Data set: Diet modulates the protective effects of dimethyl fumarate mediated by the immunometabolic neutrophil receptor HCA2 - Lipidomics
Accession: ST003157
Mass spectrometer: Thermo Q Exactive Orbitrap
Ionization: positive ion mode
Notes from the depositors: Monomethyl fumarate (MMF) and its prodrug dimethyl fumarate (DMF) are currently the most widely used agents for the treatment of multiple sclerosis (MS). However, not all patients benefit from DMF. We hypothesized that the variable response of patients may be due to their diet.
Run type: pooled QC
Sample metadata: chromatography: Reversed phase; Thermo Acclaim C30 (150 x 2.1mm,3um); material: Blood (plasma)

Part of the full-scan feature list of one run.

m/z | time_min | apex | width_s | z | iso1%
1562.140 | 10.78 | 2.4e6 | 27 | 1 | 63
810.703 | 10.85 | 1.3e7 | 17 | - | -
795.611 | 10.85 | 1.1e7 | 23 | - | -
2405.779 | 10.85 | 1.1e7 | 11 | 1 | 76
2416.263 | 10.85 | 9.4e6 | 11 | 1 | 79
792.557 | 10.85 | 9.3e6 | 14 | 1 | 39
2013.490 | 10.85 | 8.3e6 | 17 | 1 | 63
2013.994 | 10.85 | 7.9e6 | 11 | 1 | 51
757.625 | 10.85 | 7.8e6 | 20 | 1 | 47
2000.983 | 10.85 | 6.9e6 | 11 | 1 | 73
1602.143 | 10.85 | 6.8e6 | 14 | 1 | 88
2000.477 | 10.85 | 6.7e6 | 14 | 1 | 95
603.535 | 10.85 | 6.2e6 | 17 | 1 | 55
2406.282 | 10.85 | 6.0e6 | 20 | 1 | 73
2417.779 | 10.85 | 5.7e6 | 17 | 1 | 129
819.584 | 10.85 | 2.6e6 | 14 | - | -
1604.194 | 10.85 | 2.5e6 | 17 | - | -
2408.787 | 10.85 | 2.3e6 | 17 | - | -
732.589 | 10.85 | 2.0e6 | 17 | - | -
2428.266 | 10.90 | 1.1e7 | 14 | 1 | 63
2427.766 | 10.90 | 9.7e6 | 17 | 1 | 104
1612.152 | 10.90 | 4.9e6 | 17 | 1 | 99
815.615 | 10.90 | 4.1e6 | 14 | - | -
2444.773 | 10.90 | 3.7e6 | 14 | - | -
2426.763 | 10.90 | 2.8e6 | 14 | - | -
821.589 | 10.90 | 2.5e6 | 17 | - | -
1581.189 | 10.90 | 2.3e6 | 13 | - | -
2421.767 | 10.90 | 2.2e6 | 17 | - | -
2449.776 | 10.90 | 1.8e6 | 17 | - | -
1642.678 | 10.96 | 1.4e7 | 13 | 1 | 74
2451.767 | 10.96 | 1.1e7 | 17 | - | -
1631.181 | 10.96 | 9.7e6 | 17 | 2 | 157
2049.479 | 10.96 | 7.7e6 | 17 | 1 | 35
2046.972 | 10.96 | 6.1e6 | 13 | 2 | 246
2439.761 | 10.96 | 3.8e6 | 13 | 2 | 192
810.455 | 10.96 | 3.8e6 | 14 | - | -
848.554 | 10.96 | 3.0e6 | 17 | 1 | 45
2034.968 | 10.96 | 2.7e6 | 13 | 2 | 165
1237.379 | 11.01 | 8.7e6 | 13 | 2 | 154
796.619 | 11.01 | 8.0e6 | 15 | 1 | 44
2023.975 | 11.01 | 6.3e6 | 17 | 1 | 155
1226.386 | 11.01 | 5.2e6 | 17 | 2 | 139
1607.680 | 11.06 | 7.3e6 | 20 | - | -
848.618 | 11.06 | 4.4e6 | 20 | - | -
577.517 | 11.06 | 2.5e6 | 16 | - | -
2002.994 | 11.06 | 2.3e6 | 20 | - | -
749.584 | 11.06 | 2.1e6 | 16 | - | -
906.608 | 11.12 | 1.3e7 | 12 | - | -
634.540 | 11.12 | 1.1e7 | 12 | 1 | 46
599.504 | 11.12 | 7.1e6 | 12 | - | -
2392.767 | 11.12 | 6.0e6 | 22 | - | -
617.514 | 11.12 | 4.4e6 | 12 | - | -
718.536 | 11.12 | 3.9e6 | 19 | - | -
2395.282 | 11.12 | 3.8e6 | 22 | - | -
2460.761 | 11.12 | 3.2e6 | 19 | - | -
2776.571 | 11.12 | 2.8e6 | 16 | - | -
1964.993 | 11.16 | 1.2e7 | 12 | 2 | 224
2752.088 | 11.16 | 9.2e6 | 12 | 1 | 77
2752.584 | 11.16 | 9.0e6 | 12 | 1 | 42
2383.779 | 11.16 | 8.7e6 | 16 | 1 | 51
1571.981 | 11.16 | 8.5e6 | 12 | 1 | 114
1573.412 | 11.16 | 7.2e6 | 12 | - | -
1573.026 | 11.16 | 6.6e6 | 12 | - | -
2763.078 | 11.16 | 5.6e6 | 12 | - | -
1504.127 | 11.16 | 4.7e6 | 13 | 1 | 86
2372.772 | 11.16 | 4.6e6 | 20 | - | -
393.294 | 11.16 | 3.9e6 | 12 | - | -
393.043 | 11.16 | 3.8e6 | 12 | 2 | 48
1984.970 | 11.16 | 3.0e6 | 16 | - | -
2368.271 | 11.16 | 2.9e6 | 12 | 2 | 199
269.918 | 11.16 | 1.7e6 | 12 | - | -
786.483 | 11.22 | 6.9e6 | 23 | 1 | 56
786.461 | 11.22 | 6.3e6 | 16 | - | -
1599.653 | 11.22 | 5.6e6 | 16 | 1 | 58
2762.585 | 11.22 | 5.5e6 | 12 | 1 | 140
2378.263 | 11.22 | 3.5e6 | 12 | - | -
269.847 | 11.22 | 1.6e6 | 12 | - | -
1583.185 | 11.28 | 9.6e6 | 23 | 2 | 141
2774.073 | 11.28 | 6.9e6 | 12 | 1 | 69
1190.393 | 11.28 | 6.2e6 | 20 | 2 | 162
1975.980 | 11.28 | 6.0e6 | 20 | 2 | 213
2393.274 | 11.28 | 5.7e6 | 20 | 1 | 81
2393.769 | 11.28 | 5.6e6 | 22 | 1 | 64
2773.561 | 11.28 | 5.3e6 | 12 | 1 | 86
1530.140 | 11.28 | 3.6e6 | 20 | - | -
798.089 | 11.28 | 3.5e6 | 24 | - | -
264.639 | 11.28 | 1.6e6 | 12 | - | -
2388.756 | 11.28 | 1.6e6 | 33 | - | -
818.603 | 11.32 | 1.3e7 | 30 | 1 | 48
1986.967 | 11.32 | 9.4e6 | 20 | 2 | 180
1560.197 | 11.32 | 2.4e6 | 17 | 1 | 107
2021.969 | 11.32 | 2.0e6 | 14 | 2 | 132
1605.202 | 11.32 | 1.9e6 | 13 | - | -
798.600 | 11.39 | 1.4e7 | 17 | 1 | 45
1201.382 | 11.39 | 9.8e6 | 20 | 2 | 143
1576.127 | 11.39 | 7.2e6 | 21 | 1 | 119
1585.654 | 11.39 | 4.7e6 | 11 | 1 | 77
1652.176 | 11.39 | 3.0e6 | 14 | - | -
2021.470 | 11.39 | 2.9e6 | 17 | 1 | 93
637.554 | 11.39 | 2.5e6 | 14 | - | -
